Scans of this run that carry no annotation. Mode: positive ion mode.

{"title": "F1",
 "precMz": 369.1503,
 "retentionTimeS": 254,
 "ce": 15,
 "mass_to_charge": [369.151, 180.073, 193.119, 126.020, 154.017, 155.006, 265.118, 108.090, 110.976, 193.124, 196.029, 108.961, 194.124, 217.038, 286.026, 126.993, 136.992, 206.086, 107.084, 199.017, 234.865, 314.159, 140.987, 253.943, 153.980, 224.024, 136.977, 169.012, 355.145, 136.986, 151.115, 213.030, 243.094, 174.091, 182.011, 313.147],
 "intensity": [100, 76, 60, 58, 42, 40, 38, 37, 35, 33, 33, 32, 31, 30, 30, 28, 28, 28, 27, 27, 27, 26, 26, 26, 25, 25, 25, 25, 25, 24, 23, 23, 23, 22, 22, 22]}

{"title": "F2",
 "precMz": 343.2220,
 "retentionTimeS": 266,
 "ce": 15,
 "mass_to_charge": [343.222, 142.078, 226.139, 117.070, 146.103, 235.101, 136.111, 259.863, 209.996, 256.129, 149.098, 112.113, 301.931, 179.094, 209.873, 227.139, 105.069, 125.060, 130.088, 153.867, 232.857, 226.127, 235.977, 112.968, 132.905, 187.036, 192.066, 132.085, 162.032, 237.039, 116.052, 128.064, 139.055, 147.042, 183.094, 224.092],
 "intensity": [100, 60, 60, 54, 54, 52, 45, 42, 41, 39, 37, 35, 32, 31, 31, 30, 29, 29, 29, 29, 28, 27, 27, 27, 26, 26, 26, 26, 25, 25, 24, 24, 24, 24, 24, 24]}

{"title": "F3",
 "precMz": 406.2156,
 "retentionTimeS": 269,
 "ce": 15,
 "mass_to_charge": [406.219, 233.149, 111.119, 357.429, 233.111, 252.268, 233.081, 284.978, 352.726, 130.081, 235.897, 217.120, 128.048, 259.715, 231.100, 189.091, 236.985, 390.932, 369.665, 132.896, 228.921, 296.954, 329.203, 356.261, 376.809, 231.091, 165.893, 229.161, 249.193, 159.077, 220.783, 267.727, 273.086, 169.049, 201.068, 224.163],
 "intensity": [100, 57, 53, 41, 38, 36, 33, 27, 26, 25, 25, 24, 24, 23, 23, 22, 22, 22, 21, 20, 20, 19, 19, 19, 19, 19, 19, 18, 18, 18, 18, 18, 18, 17, 17, 17]}

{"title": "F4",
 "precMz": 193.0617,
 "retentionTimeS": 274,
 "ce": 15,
 "mass_to_charge": [136.053, 186.033, 191.084, 109.065, 107.048, 135.045, 179.171, 113.964, 141.069, 163.085, 164.063, 152.109, 181.068, 108.015, 128.060, 176.113, 154.040, 193.060, 102.049, 167.084, 163.036, 166.077, 105.071, 163.053, 165.069],
 "intensity": [100, 93, 60, 51, 49, 49, 49, 47, 43, 40, 39, 38, 36, 32, 32, 32, 31, 29, 28, 28, 26, 26, 24, 21, 19]}

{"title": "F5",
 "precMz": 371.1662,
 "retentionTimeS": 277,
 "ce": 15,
 "mass_to_charge": [371.163, 263.141, 195.132, 269.048, 183.924, 180.042, 244.267, 366.951, 195.139, 339.160, 128.063, 260.981, 156.919, 158.977, 162.123, 239.069, 199.024, 171.082, 175.109, 355.073, 199.017, 307.847, 213.089, 218.945, 237.058, 248.203, 269.039, 157.101, 344.959, 359.287, 149.134, 188.031, 265.831, 316.080, 364.685, 198.088],
 "intensity": [100, 44, 38, 36, 35, 34, 33, 33, 32, 32, 31, 31, 30, 30, 30, 28, 27, 27, 27, 27, 26, 26, 25, 25, 25, 25, 25, 24, 24, 24, 24, 23, 23, 23, 23, 22]}

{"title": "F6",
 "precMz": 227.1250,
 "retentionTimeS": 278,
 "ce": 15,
 "mass_to_charge": [215.087, 149.904, 143.085, 167.068, 129.073, 140.066, 128.086, 145.047, 105.045, 129.963, 141.073, 115.054, 171.088, 151.915, 173.086, 181.087, 165.073, 168.079, 207.069, 148.083, 203.075, 153.073, 159.080, 103.052, 167.915, 108.045, 153.894, 151.991, 157.074, 171.023, 179.034, 212.080, 175.112, 182.112, 119.019, 120.868],
 "intensity": [100, 98, 97, 95, 92, 89, 84, 84, 76, 76, 76, 75, 73, 70, 70, 70, 68, 68, 68, 65, 65, 62, 62, 62, 59, 57, 54, 51, 51, 51, 51, 51, 49, 49, 46, 46]}

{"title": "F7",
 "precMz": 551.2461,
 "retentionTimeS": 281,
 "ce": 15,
 "mass_to_charge": [359.092, 147.042, 356.101, 266.773, 276.058, 374.115, 376.215, 376.141, 377.225, 226.027, 261.083, 384.031, 310.098, 239.098, 294.106, 116.072, 513.111, 248.739, 342.079, 243.019, 251.095, 284.173, 357.199, 361.130, 131.088, 313.211, 150.990, 236.025, 270.068, 313.053, 338.270, 375.205, 188.028, 192.944, 313.087, 329.166],
 "intensity": [100, 95, 87, 67, 65, 59, 59, 58, 58, 56, 56, 56, 54, 54, 54, 51, 51, 50, 49, 47, 47, 47, 47, 45, 44, 44, 42, 42, 42, 41, 41, 41, 40, 40, 40, 40]}

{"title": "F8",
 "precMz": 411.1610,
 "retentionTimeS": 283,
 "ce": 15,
 "mass_to_charge": [235.132, 199.021, 155.035, 235.125, 236.136, 235.169, 235.163, 319.960, 121.101, 181.010, 189.160, 203.003, 193.072, 304.132, 121.031, 167.084, 177.163, 186.127, 236.979, 249.075, 199.149, 328.998, 319.188, 216.022, 241.092, 341.165, 149.056, 332.208, 237.075, 297.092, 303.106, 310.097, 411.155, 109.011, 173.099, 190.166],
 "intensity": [100, 69, 66, 48, 47, 30, 26, 22, 22, 22, 14, 13, 13, 13, 12, 12, 12, 12, 12, 11, 11, 10, 10, 10, 10, 10, 10, 10, 9, 9, 9, 9, 9, 9, 9, 9]}

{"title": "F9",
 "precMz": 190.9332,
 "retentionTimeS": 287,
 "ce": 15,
 "mass_to_charge": [181.133, 123.082, 135.043, 117.072, 105.071, 160.038, 145.047, 147.005, 147.027, 155.089, 166.064, 116.065, 131.089, 143.085, 118.075, 129.068, 107.051, 134.896, 188.061, 168.917, 150.092, 128.064, 115.054, 163.112, 114.937, 135.117, 175.042, 135.079, 138.055, 147.085],
 "intensity": [100, 86, 81, 79, 74, 74, 72, 67, 65, 65, 63, 58, 58, 58, 56, 53, 49, 49, 49, 44, 42, 41, 37, 37, 35, 35, 35, 33, 33, 33]}

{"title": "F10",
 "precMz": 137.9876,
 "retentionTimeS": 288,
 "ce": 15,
 "mass_to_charge": [115.053, 114.046, 134.975],
 "intensity": [100, 38, 18]}

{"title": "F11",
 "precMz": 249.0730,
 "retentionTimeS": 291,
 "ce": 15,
 "mass_to_charge": [149.907, 132.904, 167.918, 150.915, 203.106, 185.926, 190.937, 141.071, 161.057, 249.074, 172.086, 147.081, 177.129, 160.074, 129.073, 166.082, 168.915, 130.932, 140.913, 133.912, 156.088, 204.101, 145.033, 168.923, 162.065, 113.021, 204.032, 185.922, 168.996, 130.909, 172.110, 133.031, 160.049, 188.085, 132.058, 147.910],
 "intensity": [100, 53, 33, 26, 16, 15, 14, 13, 12, 11, 11, 11, 11, 10, 9, 9, 9, 9, 9, 8, 8, 8, 8, 8, 7, 7, 7, 7, 7, 7, 7, 6, 6, 6, 6, 6]}

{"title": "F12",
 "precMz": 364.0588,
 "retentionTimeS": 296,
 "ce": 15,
 "mass_to_charge": [148.917, 158.054, 221.064, 236.986, 229.029, 182.003, 281.947, 103.054, 134.061, 148.925, 195.077, 289.840, 315.152, 233.128, 290.998, 197.062, 359.951, 195.030, 203.031, 209.939, 291.133, 204.079, 223.993, 249.838, 193.033, 162.971, 163.042, 201.125, 223.019, 268.079, 124.023, 203.070, 226.011, 115.944, 255.104, 232.855],
 "intensity": [100, 96, 88, 86, 82, 78, 75, 69, 69, 69, 67, 63, 61, 59, 57, 55, 55, 53, 53, 53, 53, 51, 51, 51, 49, 47, 45, 45, 45, 45, 44, 43, 43, 41, 41, 39]}

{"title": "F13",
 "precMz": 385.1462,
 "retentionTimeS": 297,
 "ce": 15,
 "mass_to_charge": [209.114, 162.197, 189.056, 103.046, 192.096, 335.161, 137.058, 193.164, 366.702, 204.839, 345.060, 318.295, 368.160, 371.181, 145.061, 326.382, 277.187, 343.172, 178.067, 215.035, 253.094, 204.088, 118.886, 135.081, 180.981, 320.666, 237.021, 226.085, 237.002, 171.839, 174.065, 229.954, 249.083, 283.106, 332.120, 208.101],
 "intensity": [100, 96, 93, 79, 79, 61, 58, 57, 57, 55, 55, 54, 54, 54, 52, 52, 51, 51, 49, 49, 49, 48, 46, 46, 46, 46, 45, 43, 43, 42, 42, 42, 42, 42, 42, 42]}

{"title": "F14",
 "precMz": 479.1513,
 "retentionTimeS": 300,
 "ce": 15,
 "mass_to_charge": [206.003, 246.033, 366.039, 267.151, 274.064, 303.117, 303.159, 319.063, 228.021, 257.061, 462.094, 224.010, 159.042, 303.167, 352.146, 203.037, 304.171, 277.044, 260.088, 265.010, 208.007, 209.031, 285.872, 202.026, 290.059, 305.106, 278.020, 305.163, 318.064, 147.093, 176.061, 285.104, 309.078, 307.126, 174.027, 232.099],
 "intensity": [100, 84, 45, 42, 41, 35, 28, 25, 24, 23, 22, 22, 21, 21, 21, 20, 20, 20, 17, 17, 17, 17, 17, 17, 17, 17, 16, 15, 15, 15, 15, 15, 15, 15, 15, 14]}

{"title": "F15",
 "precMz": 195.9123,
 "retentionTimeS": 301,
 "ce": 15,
 "mass_to_charge": [140.067, 166.071, 156.081, 156.093, 128.059, 155.154, 113.964, 106.888, 184.019, 193.075, 136.977, 121.081, 110.069, 143.085, 113.942, 114.965, 118.924, 157.002, 155.971],
 "intensity": [100, 85, 73, 73, 68, 63, 63, 61, 59, 51, 49, 49, 49, 46, 41, 39, 37, 37, 34]}

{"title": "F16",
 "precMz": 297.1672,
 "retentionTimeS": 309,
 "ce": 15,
 "mass_to_charge": [149.977, 258.077, 110.974, 191.019, 255.119, 190.003, 160.842, 184.992, 194.904, 153.022, 192.957, 209.063, 215.987, 237.056, 150.012, 155.086, 162.965, 184.948, 236.075, 226.101, 140.914, 207.893, 222.816, 253.193, 151.073, 109.993, 178.979, 183.078, 226.177, 226.976, 156.092, 135.103, 170.927, 174.904, 176.963, 243.133],
 "intensity": [100, 87, 79, 77, 75, 74, 62, 58, 58, 58, 58, 57, 57, 56, 51, 49, 49, 49, 49, 47, 45, 45, 45, 45, 45, 43, 43, 43, 43, 43, 42, 40, 40, 40, 40, 40]}

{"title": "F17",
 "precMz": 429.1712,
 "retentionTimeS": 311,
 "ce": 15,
 "mass_to_charge": [253.140, 253.145, 257.150, 429.173, 254.146, 286.788, 230.903, 177.062, 221.096, 255.147, 213.971, 320.939, 340.129, 219.104, 165.027, 126.971, 260.092, 348.401, 255.100, 279.048, 132.970, 364.968, 197.131, 206.118, 393.275, 325.163, 385.126, 163.996, 284.107, 403.173, 170.029, 188.138, 225.010, 265.799, 414.185, 230.805],
 "intensity": [100, 55, 22, 21, 20, 20, 10, 10, 10, 9, 9, 9, 9, 8, 8, 8, 8, 8, 8, 7, 7, 7, 6, 6, 6, 6, 6, 6, 6, 6, 6, 6, 6, 6, 6, 6]}

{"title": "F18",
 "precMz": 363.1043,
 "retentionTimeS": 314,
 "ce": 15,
 "mass_to_charge": [293.135, 199.026, 199.019, 363.101, 333.395, 294.136, 269.187, 275.086, 285.167, 241.969, 363.108, 275.122, 309.025, 102.042, 355.961, 234.046, 339.112, 314.778, 351.915, 330.785, 171.967, 200.022, 251.077, 232.798, 207.242, 226.082, 307.766, 281.087, 102.008, 239.785, 291.280, 172.868, 165.956, 294.143, 247.834, 257.859],
 "intensity": [100, 64, 59, 34, 34, 33, 30, 30, 29, 28, 25, 25, 25, 24, 24, 23, 23, 22, 22, 22, 21, 21, 21, 20, 20, 20, 20, 19, 19, 19, 19, 18, 18, 18, 17, 17]}

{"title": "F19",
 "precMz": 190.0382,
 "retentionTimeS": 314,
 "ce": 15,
 "mass_to_charge": [117.069, 127.053, 160.045, 161.059, 160.992, 122.049, 130.070, 153.068, 188.007, 128.056, 107.052, 129.070, 116.051, 138.938, 147.044, 108.052, 110.975, 175.039, 150.025, 105.069, 145.100, 135.042, 171.043, 137.041, 173.099],
 "intensity": [100, 79, 61, 51, 50, 49, 42, 42, 42, 36, 35, 35, 32, 32, 32, 32, 32, 32, 31, 29, 26, 25, 24, 23, 19]}

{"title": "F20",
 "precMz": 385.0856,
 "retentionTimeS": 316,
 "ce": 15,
 "mass_to_charge": [385.084, 209.056, 221.001, 210.122, 124.084, 189.971, 122.071, 191.975, 174.997, 256.946, 304.798, 219.141, 236.878, 252.052, 303.152, 206.822, 216.099, 313.152, 303.015, 348.132, 134.096, 182.930, 262.894, 288.011, 186.005, 217.014, 216.863, 160.065, 192.999, 224.946, 298.931, 206.003, 190.047, 202.085, 272.054, 157.065],
 "intensity": [100, 59, 22, 21, 16, 16, 14, 14, 13, 12, 12, 12, 12, 12, 11, 11, 10, 10, 10, 10, 10, 9, 9, 9, 8, 8, 8, 8, 8, 8, 8, 8, 7, 7, 7, 7]}

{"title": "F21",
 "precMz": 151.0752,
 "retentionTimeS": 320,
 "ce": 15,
 "mass_to_charge": [107.050, 151.073, 123.082, 103.054, 108.058, 108.052, 103.058, 113.965, 105.069],
 "intensity": [100, 56, 41, 27, 25, 19, 19, 13, 12]}

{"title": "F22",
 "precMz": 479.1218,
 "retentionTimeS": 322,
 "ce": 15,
 "mass_to_charge": [303.091, 479.127, 153.022, 479.115, 304.092, 259.102, 321.105, 165.022, 304.098, 289.988, 321.096, 109.032, 154.024, 302.079, 315.768, 109.126, 184.019, 433.106, 102.127, 126.944, 303.155, 261.816, 459.928, 399.312, 411.225, 111.083, 417.974, 429.962, 448.987, 308.705, 121.031, 327.851, 361.118, 155.021, 277.143, 167.019],
 "intensity": [100, 32, 28, 20, 19, 8, 7, 7, 7, 7, 6, 6, 6, 5, 5, 4, 4, 4, 4, 4, 4, 4, 4, 4, 4, 3, 3, 3, 3, 3, 3, 3, 3, 3, 3, 3]}

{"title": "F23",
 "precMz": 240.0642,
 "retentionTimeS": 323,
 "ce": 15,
 "mass_to_charge": [151.077, 171.082, 105.069, 134.101, 128.063, 165.071, 182.084, 153.024, 176.145, 215.085, 197.891, 218.778, 214.067, 144.112, 205.104, 125.997, 151.084, 170.058, 201.026, 226.036, 235.155, 127.960, 168.928, 119.050, 111.962, 149.060, 161.816, 167.030, 198.104, 213.089, 130.065, 113.940, 131.947, 136.905, 136.929, 181.994],
 "intensity": [100, 97, 96, 96, 81, 81, 67, 59, 59, 52, 47, 47, 45, 44, 44, 44, 43, 39, 38, 38, 38, 36, 36, 31, 30, 30, 30, 30, 30, 27, 26, 25, 25, 25, 25, 25]}

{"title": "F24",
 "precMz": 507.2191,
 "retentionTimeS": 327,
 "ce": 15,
 "mass_to_charge": [428.168, 147.045, 296.126, 429.171, 296.120, 330.114, 170.059, 230.070, 313.178, 191.034, 261.977, 236.014, 391.977, 480.467, 157.003, 283.042, 184.029, 461.052, 175.117, 231.949, 137.064, 144.088, 161.025, 163.073, 187.074, 240.010, 261.958, 203.071, 332.200, 405.124, 173.092, 246.115, 332.004, 195.996, 214.122, 217.047],
 "intensity": [100, 97, 93, 52, 45, 39, 33, 32, 32, 26, 25, 24, 23, 23, 22, 22, 21, 21, 20, 20, 20, 20, 20, 20, 20, 19, 19, 18, 17, 17, 16, 16, 16, 16, 16, 16]}

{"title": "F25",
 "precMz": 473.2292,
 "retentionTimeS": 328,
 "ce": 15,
 "mass_to_charge": [473.232, 297.166, 274.109, 121.104, 370.013, 256.044, 269.009, 144.103, 131.086, 268.158, 251.126, 183.065, 310.205, 298.170, 358.015, 165.095, 255.986, 333.056, 119.084, 217.109, 271.003, 415.106, 228.018, 159.001, 251.133, 101.023, 210.986, 215.141, 219.084, 263.018, 300.005, 128.081, 170.973, 434.055, 235.108, 275.008],
 "intensity": [100, 52, 38, 29, 26, 21, 20, 17, 17, 16, 16, 16, 16, 15, 15, 15, 13, 13, 13, 12, 12, 11, 10, 10, 10, 10, 9, 9, 9, 9, 9, 9, 9, 9, 8, 8]}

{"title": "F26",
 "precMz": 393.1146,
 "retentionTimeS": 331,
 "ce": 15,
 "mass_to_charge": [117.070, 240.033, 105.069, 166.005, 181.978, 163.039, 207.119, 211.083, 293.039, 354.079, 217.123, 291.128, 244.822, 314.074, 197.129, 269.778, 354.104, 147.065, 149.097, 161.997, 283.102, 313.950, 213.093, 243.111, 290.132, 360.140, 149.023, 168.979, 189.088, 376.220, 391.228, 367.139, 138.984, 139.022, 207.985, 290.112],
 "intensity": [100, 80, 78, 76, 76, 72, 67, 67, 67, 65, 63, 63, 60, 58, 56, 56, 56, 54, 54, 54, 54, 54, 52, 52, 52, 52, 51, 51, 51, 51, 51, 49, 47, 45, 45, 45]}

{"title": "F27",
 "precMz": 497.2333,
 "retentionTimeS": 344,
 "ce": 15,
 "mass_to_charge": [323.184, 321.202, 323.190, 194.086, 203.084, 200.022, 322.202, 334.158, 323.088, 479.181, 349.140, 196.086, 265.092, 285.166, 335.030, 321.159, 288.741, 375.117, 497.227, 321.166, 437.137, 310.854, 351.143, 323.164, 239.078, 249.045, 251.143, 385.054, 183.077, 201.055, 303.158, 323.105, 319.147, 324.115, 402.140, 109.067],
 "intensity": [100, 44, 41, 23, 22, 22, 19, 17, 16, 15, 14, 14, 13, 13, 13, 12, 12, 12, 12, 12, 12, 11, 11, 11, 11, 11, 11, 11, 10, 10, 10, 10, 10, 10, 10, 10]}

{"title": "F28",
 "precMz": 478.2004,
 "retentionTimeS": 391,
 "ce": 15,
 "mass_to_charge": [303.169, 243.149, 302.162, 304.173, 305.171, 175.038, 244.152, 287.137, 230.140, 227.118, 215.117, 229.133, 301.157, 288.140, 226.123, 169.064, 166.084, 214.109, 226.113, 124.076, 148.075, 305.126, 255.158, 301.148, 227.050, 131.050, 103.056, 275.170, 215.155, 285.154, 354.166, 269.853, 408.259, 287.165, 211.101, 304.198],
 "intensity": [100, 70, 37, 20, 17, 11, 11, 8, 7, 5, 4, 4, 4, 3, 3, 3, 2, 2, 2, 2, 2, 2, 2, 2, 2, 2, 2, 2, 2, 1, 1, 1, 1, 1, 1, 1]}

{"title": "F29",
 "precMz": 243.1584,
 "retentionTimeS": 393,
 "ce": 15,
 "mass_to_charge": [185.130, 131.085, 129.070, 155.085, 169.103, 145.101, 165.071, 128.064, 235.103, 130.065, 209.095, 149.060, 185.100, 190.068, 169.181, 211.150, 101.976, 182.098, 153.070, 227.114, 201.123, 117.069, 128.059, 164.114, 159.091, 159.118, 154.078, 171.114, 177.071, 126.068, 148.046, 162.104, 187.118, 111.046, 174.983, 182.873],
 "intensity": [100, 93, 89, 86, 68, 65, 60, 58, 57, 56, 56, 56, 54, 52, 50, 49, 48, 48, 46, 45, 44, 42, 41, 40, 39, 39, 35, 35, 35, 33, 33, 32, 32, 31, 31, 30]}

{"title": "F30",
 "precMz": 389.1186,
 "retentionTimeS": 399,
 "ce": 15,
 "mass_to_charge": [215.105, 105.070, 310.147, 135.085, 195.112, 272.988, 286.789, 143.083, 149.022, 311.160, 199.110, 273.107, 235.055, 227.142, 229.048, 371.178, 311.148, 149.098, 182.074, 355.266, 128.064, 214.093, 263.128, 149.831, 180.997, 239.097, 286.347, 287.094, 154.054, 352.114, 170.103, 199.019, 107.047, 167.057, 279.057, 135.118],
 "intensity": [100, 75, 65, 61, 61, 57, 57, 56, 55, 55, 48, 46, 45, 44, 41, 40, 39, 39, 38, 37, 36, 35, 35, 34, 34, 34, 34, 34, 33, 33, 33, 32, 32, 32, 31, 31]}

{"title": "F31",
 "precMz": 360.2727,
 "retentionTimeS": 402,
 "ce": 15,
 "mass_to_charge": [360.275, 133.101, 109.100, 153.994, 105.068, 135.044, 165.127, 208.079, 243.093, 145.100, 233.031, 281.142, 205.076, 240.123, 285.684, 217.054, 201.167, 230.988, 226.167, 163.147, 177.167, 150.065, 207.071, 177.055, 156.049, 230.091, 149.134, 173.132, 197.013, 237.081, 229.104, 247.107, 277.107, 297.188, 347.121, 205.052],
 "intensity": [100, 50, 45, 36, 34, 34, 34, 33, 28, 27, 26, 25, 25, 25, 24, 24, 23, 23, 23, 22, 22, 21, 21, 21, 20, 20, 20, 20, 20, 20, 19, 19, 19, 19, 19, 18]}

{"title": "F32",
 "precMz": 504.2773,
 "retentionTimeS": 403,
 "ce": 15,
 "mass_to_charge": [329.172, 504.277, 330.176, 227.071, 169.065, 141.071, 329.202, 329.139, 329.210, 141.066, 197.060, 227.066, 328.246, 215.069, 162.112, 330.211, 269.174, 228.076, 330.092, 328.158, 219.173, 199.076, 332.178, 331.181, 269.168, 331.219, 327.155, 328.255, 131.089, 167.144, 256.136, 287.760, 170.065, 144.104, 283.120, 382.127],
 "intensity": [100, 34, 28, 17, 17, 12, 8, 8, 7, 6, 5, 5, 3, 3, 3, 3, 3, 3, 3, 3, 3, 3, 3, 3, 2, 2, 2, 2, 2, 2, 2, 2, 2, 2, 2, 2]}

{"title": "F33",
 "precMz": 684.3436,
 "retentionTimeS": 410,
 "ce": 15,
 "mass_to_charge": [355.171, 199.021, 445.137, 217.031, 505.152, 162.999, 565.174, 371.134, 325.132, 356.175, 446.144, 446.132, 547.171, 565.184, 353.125, 110.975, 566.184, 487.141, 181.010, 141.839, 206.057, 449.131, 667.302, 355.123, 229.126, 326.136, 431.163, 183.120, 415.846, 355.341, 489.156, 231.011, 646.316, 215.993, 599.860, 498.191],
 "intensity": [100, 33, 17, 7, 4, 4, 4, 4, 4, 4, 3, 3, 3, 2, 2, 2, 2, 2, 2, 2, 2, 1, 1, 1, 1, 1, 1, 1, 1, 1, 1, 1, 1, 1, 1, 1]}

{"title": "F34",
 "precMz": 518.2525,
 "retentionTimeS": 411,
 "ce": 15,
 "mass_to_charge": [343.186, 342.262, 344.190, 283.188, 345.241, 343.266, 345.163, 343.149, 345.174, 413.247, 341.211, 145.100, 163.146, 501.274, 342.178, 345.180, 327.191, 378.065, 199.169, 383.377, 485.428, 182.163, 346.245, 438.245, 143.083, 344.269, 187.108, 209.104, 261.034, 383.154, 308.189, 343.220, 335.671, 358.281, 113.026, 345.129],
 "intensity": [100, 37, 16, 11, 9, 7, 6, 6, 5, 3, 3, 3, 3, 2, 2, 2, 2, 2, 2, 2, 2, 2, 2, 2, 2, 2, 2, 2, 2, 2, 2, 2, 2, 2, 2, 2]}

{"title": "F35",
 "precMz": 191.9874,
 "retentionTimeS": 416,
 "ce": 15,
 "mass_to_charge": [189.069, 119.087, 138.068, 176.058, 165.071, 190.076, 190.061, 178.079, 118.063, 153.068, 179.085, 117.003, 127.053, 130.073, 112.988, 178.073, 166.077, 135.042, 121.099, 189.075, 121.065, 150.036, 177.921],
 "intensity": [100, 62, 45, 44, 43, 42, 37, 35, 29, 29, 29, 25, 25, 25, 22, 22, 21, 20, 18, 16, 16, 16, 16]}

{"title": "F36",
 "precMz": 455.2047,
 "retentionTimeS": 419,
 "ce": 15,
 "mass_to_charge": [279.156, 397.196, 279.191, 436.277, 281.174, 280.197, 216.093, 137.029, 199.026, 281.208, 306.908, 212.010, 410.132, 315.193, 209.990, 267.128, 338.105, 281.166, 429.247, 437.197, 413.268, 209.114, 227.141, 144.046, 255.111, 311.102, 144.080, 166.095, 195.139, 400.327, 154.966, 170.109, 174.042, 236.115, 276.103, 278.177],
 "intensity": [100, 91, 74, 66, 66, 65, 63, 62, 62, 59, 53, 52, 52, 51, 49, 49, 48, 46, 46, 46, 43, 42, 42, 41, 40, 40, 39, 39, 39, 39, 38, 38, 38, 38, 38, 37]}

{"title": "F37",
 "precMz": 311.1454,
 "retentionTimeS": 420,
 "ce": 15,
 "mass_to_charge": [179.113, 185.064, 141.071, 117.070, 224.101, 142.078, 311.141, 210.117, 202.083, 151.113, 227.072, 129.068, 141.064, 259.098, 195.073, 209.117, 202.095, 128.965, 153.070, 196.841, 286.787, 211.875, 109.065, 192.044, 203.181, 142.073, 133.101, 182.108, 137.076, 161.099, 240.115, 181.072, 105.002, 121.067, 135.083, 145.103],
 "intensity": [100, 91, 75, 69, 62, 62, 62, 59, 49, 44, 42, 38, 38, 38, 36, 35, 34, 33, 33, 33, 33, 32, 32, 32, 32, 31, 31, 31, 30, 30, 28, 28, 27, 27, 27, 27]}

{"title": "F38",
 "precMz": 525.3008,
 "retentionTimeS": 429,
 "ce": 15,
 "mass_to_charge": [349.270, 350.274, 525.301, 351.278, 351.287, 332.258, 331.261, 331.253],
 "intensity": [100, 25, 4, 4, 2, 2, 1, 1]}

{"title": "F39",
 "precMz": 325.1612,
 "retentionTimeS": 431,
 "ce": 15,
 "mass_to_charge": [208.098, 268.123, 129.068, 245.118, 133.104, 259.113, 168.065, 194.978, 222.095, 169.101, 325.164, 159.112, 222.113, 185.066, 257.115, 165.068, 167.060, 220.103, 222.185, 195.085, 189.152, 110.971, 128.062, 184.077, 218.002, 175.017, 109.063, 262.103, 123.119, 151.075, 157.064, 163.074, 166.079, 201.086, 209.870, 228.113],
 "intensity": [100, 58, 53, 49, 48, 46, 40, 39, 37, 36, 33, 31, 30, 30, 29, 28, 28, 28, 27, 26, 25, 24, 24, 24, 24, 23, 23, 23, 22, 22, 21, 21, 21, 21, 21, 21]}

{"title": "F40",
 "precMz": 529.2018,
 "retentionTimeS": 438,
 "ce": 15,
 "mass_to_charge": [529.201, 353.174, 447.952, 135.981, 345.024, 483.187, 201.112, 398.949, 353.263, 153.174, 116.892, 354.181, 515.255, 357.277, 198.032, 123.119, 327.117, 356.229, 489.248, 169.101, 334.214, 382.328, 307.164, 357.207, 275.197, 277.149, 355.189, 246.830, 155.804, 491.218, 163.043, 163.112, 309.182, 428.301, 241.155, 175.113],
 "intensity": [100, 67, 23, 20, 20, 19, 19, 19, 18, 17, 15, 15, 15, 15, 14, 14, 14, 14, 14, 13, 13, 13, 12, 12, 12, 12, 11, 11, 11, 11, 10, 10, 10, 10, 10, 9]}

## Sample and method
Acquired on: Waters SYNAPT G2-S
